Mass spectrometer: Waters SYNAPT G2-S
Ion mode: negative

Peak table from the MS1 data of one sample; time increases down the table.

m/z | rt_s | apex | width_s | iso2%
515.151 | 387 | 1.6e3 | 6 | -
329.159 | 387 | 1.6e3 | 5 | -
473.071 | 387 | 1.0e3 | 8 | -
388.178 | 387 | 8.4e2 | 5 | -
362.160 | 387 | 6.3e2 | 7 | -
259.993 | 387 | 3.1e2 | 33 | -
421.155 | 387 | 2.9e2 | 14 | -
389.215 | 388 | 4.2e2 | 23 | -
290.999 | 388 | 2.7e2 | 9 | -
413.215 | 389 | 3.2e3 | 4 | -
427.194 | 389 | 1.8e3 | 5 | -
411.199 | 389 | 1.0e3 | 13 | -
345.147 | 389 | 9.6e2 | 3 | -
370.981 | 389 | 3.7e2 | 10 | -
243.033 | 389 | 3.2e2 | 10 | -
258.991 | 390 | 2.3e3 | 95 | -
386.164 | 390 | 3.7e2 | 8 | -
253.144 | 391 | 3.1e3 | 4 | -
256.154 | 391 | 2.2e3 | 5 | -
356.151 | 391 | 1.3e3 | 5 | -
337.037 | 391 | 1.1e3 | 14 | -
196.097 | 391 | 4.8e2 | 6 | -
475.089 | 391 | 4.4e2 | 6 | -
315.180 | 391 | 3.7e2 | 7 | -
359.163 | 391 | 3.3e2 | 5 | -
247.011 | 391 | 2.9e2 | 7 | -
467.188 | 392 | 3.4e3 | 4 | -
270.170 | 392 | 2.2e3 | 3 | -
376.140 | 392 | 1.7e3 | 4 | -
295.153 | 392 | 1.3e3 | 5 | -
201.113 | 392 | 1.2e3 | 4 | -
397.146 | 392 | 1.1e3 | 3 | -
393.026 | 392 | 7.6e2 | 9 | -
449.105 | 392 | 7.0e2 | 7 | -
429.206 | 392 | 6.7e2 | 11 | -
313.070 | 392 | 6.6e2 | 6 | -
181.123 | 392 | 6.2e2 | 4 | -
349.200 | 392 | 6.2e2 | 6 | -
367.047 | 392 | 5.8e2 | 21 | -
313.164 | 392 | 5.0e2 | 21 | -
350.201 | 392 | 3.9e2 | 7 | -
299.055 | 392 | 3.1e2 | 9 | -
281.175 | 392 | 2.9e2 | 17 | -
265.110 | 394 | 8.7e2 | 13 | -
164.071 | 394 | 8.0e2 | 24 | -
214.108 | 394 | 6.9e2 | 3 | -
281.138 | 394 | 6.4e2 | 24 | -
391.195 | 394 | 4.1e2 | 14 | -
257.175 | 394 | 3.2e2 | 12 | -
237.149 | 394 | 2.1e2 | 8 | -
373.146 | 395 | 8.6e2 | 7 | -
213.022 | 395 | 7.1e2 | 8 | -
403.194 | 395 | 5.7e2 | 9 | -
197.118 | 395 | 4.9e2 | 4 | -
237.110 | 395 | 4.5e2 | 12 | -
421.186 | 395 | 4.1e2 | 7 | -
399.199 | 395 | 4.1e2 | 11 | -
333.146 | 395 | 3.6e2 | 6 | -
213.113 | 395 | 3.3e2 | 10 | -
469.160 | 395 | 2.8e2 | 38 | -
403.230 | 396 | 1.3e3 | 6 | -
346.167 | 396 | 1.2e3 | 6 | -
162.022 | 396 | 1.1e3 | 5 | -
364.995 | 396 | 8.6e2 | 10 | -
526.033 | 396 | 6.8e2 | 44 | -
193.035 | 396 | 6.1e2 | 11 | -
288.090 | 396 | 5.4e2 | 7 | -
338.039 | 396 | 3.1e2 | 9 | -
259.995 | 396 | 2.0e2 | 9 | -
367.137 | 397 | 1.9e3 | 6 | -
251.128 | 397 | 1.4e3 | 5 | -
425.178 | 397 | 1.4e3 | 6 | -
266.139 | 397 | 9.0e2 | 14 | -
362.068 | 397 | 7.4e2 | 7 | -
491.152 | 397 | 4.2e2 | 4 | -
241.144 | 397 | 4.1e2 | 16 | -
199.133 | 397 | 4.0e2 | 6 | -
216.909 | 397 | 3.7e2 | 24 | -
453.142 | 397 | 3.3e2 | 12 | -
555.096 | 397 | 3.1e2 | 8 | -
191.074 | 397 | 2.9e2 | 10 | -
353.110 | 397 | 2.7e2 | 7 | -
341.160 | 397 | 2.5e2 | 8 | -
225.112 | 398 | 2.3e3 | 5 | -
269.138 | 398 | 1.5e3 | 6 | -
375.013 | 398 | 1.2e3 | 8 | -
406.188 | 398 | 6.7e2 | 4 | -
357.147 | 398 | 6.2e2 | 7 | -
423.204 | 398 | 6.2e2 | 5 | -
343.913 | 398 | 4.5e2 | 19 | -
283.191 | 398 | 4.5e2 | 8 | -
314.105 | 398 | 3.4e2 | 14 | -
459.217 | 398 | 3.4e2 | 4 | -
270.170 | 399 | 3.3e3 | 4 | -
525.030 | 399 | 2.8e3 | 52 | -
513.136 | 399 | 1.2e3 | 8 | -
327.216 | 399 | 9.5e2 | 5 | -
288.126 | 399 | 8.7e2 | 15 | -
472.981 | 399 | 4.0e2 | 6 | -
469.201 | 399 | 3.5e2 | 6 | -
367.209 | 399 | 3.4e2 | 11 | -
427.231 | 399 | 3.0e2 | 8 | -
298.172 | 399 | 2.8e2 | 8 | -
392.989 | 399 | 2.7e2 | 4 | -
293.138 | 399 | 2.6e2 | 11 | -
276.007 | 399 | 2.4e2 | 6 | -
387.162 | 399 | 2.2e2 | 8 | -
283.117 | 400 | 2.9e3 | 11 | -
327.106 | 400 | 1.8e3 | 12 | -
157.123 | 400 | 1.5e3 | 4 | -
271.154 | 400 | 1.2e3 | 4 | -
365.159 | 400 | 6.4e2 | 10 | -
127.113 | 400 | 5.6e2 | 4 | -
358.167 | 400 | 3.5e2 | 4 | -
259.028 | 400 | 2.3e2 | 11 | -
425.214 | 400 | 2.3e2 | 7 | -
254.139 | 401 | 2.7e3 | 3 | -
404.171 | 401 | 2.2e3 | 10 | -
279.122 | 401 | 6.8e2 | 12 | -
362.143 | 401 | 6.8e2 | 14 | -
263.128 | 401 | 6.4e2 | 5 | -
209.119 | 401 | 6.4e2 | 8 | -
351.106 | 401 | 5.7e2 | 13 | -
273.169 | 401 | 5.1e2 | 4 | -
264.127 | 401 | 4.9e2 | 9 | -
437.177 | 401 | 4.4e2 | 12 | -
310.164 | 401 | 4.3e2 | 13 | -
275.092 | 401 | 3.2e2 | 4 | -
339.181 | 401 | 3.2e2 | 16 | -
445.242 | 401 | 2.3e2 | 15 | -
267.159 | 402 | 1.0e3 | 9 | -
362.146 | 402 | 9.8e2 | 6 | -
368.146 | 402 | 7.2e2 | 11 | -
307.116 | 402 | 6.5e2 | 15 | -
415.093 | 402 | 5.7e2 | 7 | -
290.100 | 402 | 5.4e2 | 6 | -
602.224 | 402 | 4.0e2 | 10 | -
178.051 | 402 | 2.5e2 | 18 | -
426.190 | 402 | 2.5e2 | 9 | -
449.140 | 402 | 2.3e2 | 13 | -
521.158 | 402 | 2.0e2 | 11 | -
265.143 | 403 | 1.7e3 | 4 | -
417.209 | 403 | 1.3e3 | 6 | -
397.058 | 403 | 1.0e3 | 9 | -
429.208 | 403 | 7.7e2 | 8 | -
383.205 | 403 | 2.7e2 | 19 | -
260.986 | 403 | 2.2e2 | 18 | -
299.094 | 404 | 1.1e3 | 9 | -
294.169 | 404 | 6.9e2 | 7 | -
257.175 | 404 | 4.7e2 | 9 | -
383.041 | 404 | 2.8e2 | 13 | -
283.155 | 404 | 2.3e2 | 6 | -
554.101 | 406 | 7.2e2 | 23 | -
241.016 | 406 | 5.1e2 | 11 | -
499.171 | 406 | 4.4e2 | 15 | -
544.289 | 406 | 4.2e2 | 7 | -
232.975 | 406 | 3.9e2 | 30 | -
436.070 | 406 | 3.0e2 | 4 | -
212.002 | 406 | 2.1e2 | 7 | -
403.230 | 407 | 2.3e3 | 5 | -
268.154 | 407 | 1.6e3 | 6 | -
345.155 | 407 | 1.2e3 | 5 | -
377.173 | 407 | 7.6e2 | 8 | -
363.214 | 407 | 5.2e2 | 6 | -
249.083 | 407 | 3.8e2 | 26 | -
239.128 | 407 | 3.8e2 | 28 | -
186.929 | 407 | 2.8e2 | 13 | -
215.037 | 407 | 2.6e2 | 6 | -
187.007 | 407 | 2.5e2 | 19 | -
363.145 | 408 | 1.1e3 | 4 | -
248.129 | 408 | 1.0e3 | 8 | -
411.975 | 408 | 7.4e2 | 44 | -
300.127 | 408 | 5.3e2 | 19 | -
535.050 | 408 | 4.1e2 | 15 | -
276.128 | 408 | 3.1e2 | 5 | -
497.234 | 408 | 2.7e2 | 6 | -
270.170 | 409 | 3.3e3 | 5 | -
215.128 | 409 | 1.8e3 | 6 | -
214.145 | 409 | 1.7e3 | 7 | -
359.091 | 409 | 9.3e2 | 5 | -
356.152 | 409 | 7.5e2 | 7 | -
409.186 | 409 | 5.0e2 | 6 | -
280.973 | 409 | 4.6e2 | 37 | -
575.079 | 409 | 3.7e2 | 32 | -
388.177 | 409 | 3.5e2 | 12 | -
329.231 | 410 | 2.3e3 | 4 | -
255.159 | 410 | 1.6e3 | 6 | -
328.121 | 410 | 1.3e3 | 4 | -
294.110 | 410 | 1.2e3 | 5 | -
454.149 | 410 | 1.0e3 | 6 | -
162.023 | 410 | 7.2e2 | 6 | -
377.161 | 410 | 2.8e2 | 11 | -
553.097 | 411 | 2.1e3 | 24 | -
157.087 | 411 | 2.0e3 | 9 | -
376.995 | 411 | 1.7e3 | 8 | -
330.136 | 411 | 1.4e3 | 5 | -
319.121 | 411 | 6.9e2 | 19 | -
297.039 | 411 | 5.8e2 | 6 | -
348.183 | 411 | 3.4e2 | 4 | -
441.208 | 411 | 2.6e2 | 17 | -
399.199 | 412 | 3.2e3 | 3 | -
242.139 | 412 | 2.1e3 | 3 | -
307.063 | 412 | 6.3e2 | 9 | -
955.445 | 412 | 4.3e2 | 11 | -
169.123 | 412 | 4.2e2 | 8 | -
294.132 | 412 | 3.7e2 | 6 | -
401.215 | 413 | 2.7e3 | 3 | -
201.113 | 413 | 1.0e3 | 5 | -
289.020 | 413 | 8.8e2 | 11 | -
513.066 | 413 | 8.5e2 | 56 | -
291.035 | 413 | 6.0e2 | 6 | -
429.246 | 413 | 5.1e2 | 8 | -
533.306 | 413 | 5.0e2 | 3 | -
449.218 | 413 | 3.7e2 | 10 | -
205.978 | 413 | 3.4e2 | 14 | -
228.160 | 414 | 2.8e3 | 7 | -
275.004 | 414 | 2.8e3 | 10 | 18
347.163 | 414 | 1.4e3 | 8 | -
300.123 | 414 | 8.2e2 | 4 | -
130.087 | 414 | 6.1e2 | 8 | -
327.217 | 414 | 4.3e2 | 10 | -
239.164 | 414 | 3.7e2 | 6 | -
954.424 | 414 | 3.2e2 | 7 | -
267.088 | 414 | 3.1e2 | 7 | -
289.074 | 414 | 3.0e2 | 4 | -
225.073 | 414 | 2.5e2 | 7 | -
268.155 | 415 | 1.7e3 | 7 | -
229.144 | 415 | 1.4e3 | 8 | -
432.230 | 415 | 7.6e2 | 4 | -
381.189 | 415 | 4.7e2 | 14 | -
361.164 | 415 | 4.4e2 | 9 | -
268.037 | 415 | 4.1e2 | 12 | -
602.186 | 415 | 2.7e2 | 13 | -
412.979 | 415 | 2.5e2 | 33 | -
262.145 | 416 | 2.3e3 | 9 | -
283.060 | 416 | 1.9e3 | 10 | -
271.154 | 416 | 1.5e3 | 6 | -
266.138 | 416 | 8.8e2 | 7 | -
369.153 | 416 | 8.4e2 | 7 | -
281.175 | 416 | 7.3e2 | 4 | -
395.136 | 416 | 4.2e2 | 9 | -
427.067 | 418 | 2.0e3 | 7 | -
361.000 | 418 | 1.8e3 | 9 | -
231.032 | 418 | 1.5e3 | 11 | -
262.143 | 418 | 1.0e3 | 8 | -
193.035 | 418 | 6.2e2 | 6 | -
388.175 | 418 | 3.9e2 | 10 | -
174.956 | 419 | 1.5e3 | 82 | -
349.036 | 419 | 1.2e3 | 7 | -
283.117 | 419 | 4.6e2 | 8 | -
269.081 | 419 | 3.3e2 | 8 | -
191.019 | 419 | 2.5e2 | 15 | -
251.095 | 420 | 7.5e2 | 12 | -
553.102 | 420 | 6.1e2 | 9 | -
288.000 | 420 | 4.8e2 | 10 | -
281.045 | 420 | 4.7e2 | 10 | -
367.173 | 420 | 4.1e2 | 18 | -
257.011 | 420 | 3.0e2 | 15 | -
195.045 | 420 | 2.6e2 | 13 | -
249.113 | 420 | 2.4e2 | 12 | -
151.076 | 420 | 2.2e2 | 6 | -
314.051 | 421 | 5.1e2 | 12 | -
443.225 | 421 | 4.5e2 | 19 | -
279.158 | 421 | 4.1e2 | 5 | -
397.058 | 421 | 3.7e2 | 7 | -
195.068 | 421 | 2.1e2 | 12 | -
328.120 | 422 | 1.4e3 | 9 | -
395.169 | 422 | 9.0e2 | 8 | -
367.009 | 422 | 2.6e2 | 11 | -
353.195 | 422 | 2.3e2 | 15 | -
283.263 | 422 | 2.3e2 | 9 | -
301.164 | 423 | 7.8e2 | 8 | -
254.996 | 423 | 6.6e2 | 10 | -
285.170 | 423 | 5.8e2 | 8 | -
215.038 | 423 | 5.2e2 | 14 | -
393.026 | 423 | 4.9e2 | 11 | -
215.163 | 423 | 2.5e2 | 5 | -
479.961 | 423 | 2.1e2 | 20 | -
238.144 | 424 | 1.4e3 | 5 | -
252.042 | 424 | 1.2e3 | 8 | -
253.049 | 424 | 9.6e2 | 12 | -
387.161 | 424 | 6.7e2 | 10 | -
208.073 | 424 | 5.1e2 | 7 | -
239.129 | 424 | 3.8e2 | 6 | -
251.148 | 425 | 3.8e2 | 10 | -
223.039 | 425 | 2.9e2 | 13 | -
364.995 | 426 | 1.2e3 | 10 | -
549.229 | 426 | 1.2e3 | 4 | -
349.164 | 426 | 1.1e3 | 20 | -
308.124 | 426 | 7.5e2 | 4 | -
588.207 | 426 | 3.6e2 | 23 | -
362.979 | 426 | 2.5e2 | 9 | -
377.031 | 427 | 7.3e2 | 7 | -
499.174 | 427 | 4.3e2 | 15 | -
283.023 | 427 | 3.4e2 | 9 | -
327.216 | 427 | 2.3e2 | 10 | -
241.144 | 427 | 2.2e2 | 23 | -
250.144 | 428 | 3.0e3 | 12 | -
270.169 | 428 | 2.1e3 | 10 | -
207.069 | 428 | 1.7e3 | 12 | -
285.039 | 428 | 1.1e3 | 11 | -
496.271 | 428 | 9.5e2 | 7 | -
331.175 | 428 | 8.8e2 | 5 | -
400.994 | 428 | 2.7e2 | 16 | -
297.075 | 428 | 2.3e2 | 7 | -
309.132 | 430 | 1.9e3 | 12 | -
353.122 | 430 | 1.6e3 | 10 | -
284.031 | 430 | 1.3e3 | 10 | -
195.139 | 430 | 1.3e3 | 5 | -
295.153 | 430 | 1.2e3 | 5 | -
411.200 | 430 | 6.3e2 | 9 | -
264.124 | 430 | 5.5e2 | 4 | -
327.048 | 430 | 4.0e2 | 14 | -
302.141 | 430 | 3.8e2 | 13 | -
380.972 | 431 | 2.9e3 | 8 | -
315.179 | 431 | 1.9e3 | 3 | -
253.144 | 431 | 1.3e3 | 10 | -
225.149 | 431 | 7.0e2 | 9 | -
193.090 | 431 | 3.9e2 | 10 | -
337.162 | 431 | 3.9e2 | 6 | -
293.135 | 431 | 3.2e2 | 9 | -
301.016 | 432 | 4.6e2 | 8 | -
415.231 | 432 | 3.2e2 | 10 | -
191.019 | 432 | 2.5e2 | 59 | -
304.066 | 432 | 2.1e2 | 5 | -
425.178 | 433 | 8.6e2 | 7 | -
263.128 | 433 | 4.9e2 | 9 | -
376.994 | 433 | 3.7e2 | 8 | -
470.183 | 433 | 2.6e2 | 6 | -
322.046 | 433 | 2.6e2 | 10 | -
243.159 | 434 | 1.7e3 | 3 | -
333.190 | 434 | 1.5e3 | 4 | -
290.142 | 434 | 1.2e3 | 10 | -
146.961 | 434 | 3.5e2 | 24 | -
232.973 | 434 | 3.5e2 | 14 | -
393.153 | 434 | 3.3e2 | 6 | -
342.136 | 435 | 2.3e3 | 17 | -
228.160 | 435 | 1.1e3 | 4 | -
445.073 | 435 | 2.7e2 | 7 | -
499.712 | 435 | 2.6e2 | 9 | -
240.160 | 436 | 6.0e2 | 8 | -
209.154 | 436 | 4.2e2 | 6 | -
248.899 | 436 | 2.6e2 | 29 | -
350.002 | 436 | 2.2e2 | 46 | -
349.037 | 437 | 8.6e2 | 9 | -
329.104 | 437 | 5.3e2 | 7 | -
313.110 | 437 | 5.0e2 | 7 | -
400.083 | 437 | 2.9e2 | 9 | -
314.105 | 437 | 2.2e2 | 19 | -
252.160 | 438 | 3.2e3 | 6 | -
226.144 | 438 | 2.3e3 | 5 | -
363.179 | 438 | 2.0e3 | 19 | -
413.178 | 438 | 1.8e3 | 4 | -
365.193 | 438 | 6.5e2 | 10 | -
253.108 | 438 | 4.5e2 | 5 | -
370.167 | 438 | 3.7e2 | 17 | -
254.055 | 438 | 2.5e2 | 16 | -
283.263 | 438 | 2.2e2 | 30 | -
309.100 | 439 | 2.6e3 | 10 | -
547.012 | 439 | 5.2e2 | 63 | -
186.929 | 439 | 3.3e2 | 18 | -
359.060 | 441 | 5.3e2 | 7 | -
358.131 | 441 | 3.6e2 | 7 | -
320.034 | 441 | 3.3e2 | 27 | -
365.031 | 442 | 2.6e3 | 8 | -
183.102 | 442 | 7.7e2 | 10 | -
513.069 | 442 | 5.2e2 | 24 | -
499.170 | 442 | 5.2e2 | 22 | -
275.094 | 442 | 4.4e2 | 16 | -
413.215 | 442 | 4.0e2 | 7 | -
297.169 | 442 | 3.2e2 | 5 | -
611.129 | 442 | 3.1e2 | 17 | -
184.097 | 442 | 2.5e2 | 54 | -
263.002 | 442 | 2.2e2 | 8 | -
285.076 | 443 | 1.1e3 | 10 | -
264.123 | 443 | 1.1e3 | 4 | -
471.130 | 443 | 9.5e2 | 6 | -
232.976 | 443 | 5.0e2 | 64 | -
334.009 | 443 | 3.5e2 | 78 | -
153.019 | 443 | 3.2e2 | 35 | -
172.097 | 443 | 2.3e2 | 8 | -
555.038 | 443 | 2.1e2 | 32 | -
283.060 | 444 | 2.0e3 | 3 | -
183.139 | 444 | 1.6e3 | 3 | -
236.096 | 444 | 6.7e2 | 9 | -
319.114 | 444 | 4.1e2 | 7 | -
809.389 | 444 | 4.0e2 | 10 | -
386.162 | 444 | 2.3e2 | 8 | -
193.087 | 445 | 1.5e3 | 6 | -
326.141 | 445 | 4.0e2 | 9 | -
343.140 | 445 | 2.1e2 | 8 | -
240.160 | 446 | 9.2e2 | 5 | -
207.993 | 446 | 6.5e2 | 44 | -
381.189 | 446 | 6.5e2 | 6 | -
207.139 | 446 | 2.1e2 | 9 | -
422.980 | 447 | 5.9e2 | 23 | -
361.164 | 447 | 4.3e2 | 10 | -
371.126 | 447 | 2.2e2 | 18 | -
279.124 | 448 | 3.4e2 | 31 | -
276.161 | 448 | 2.6e2 | 8 | -
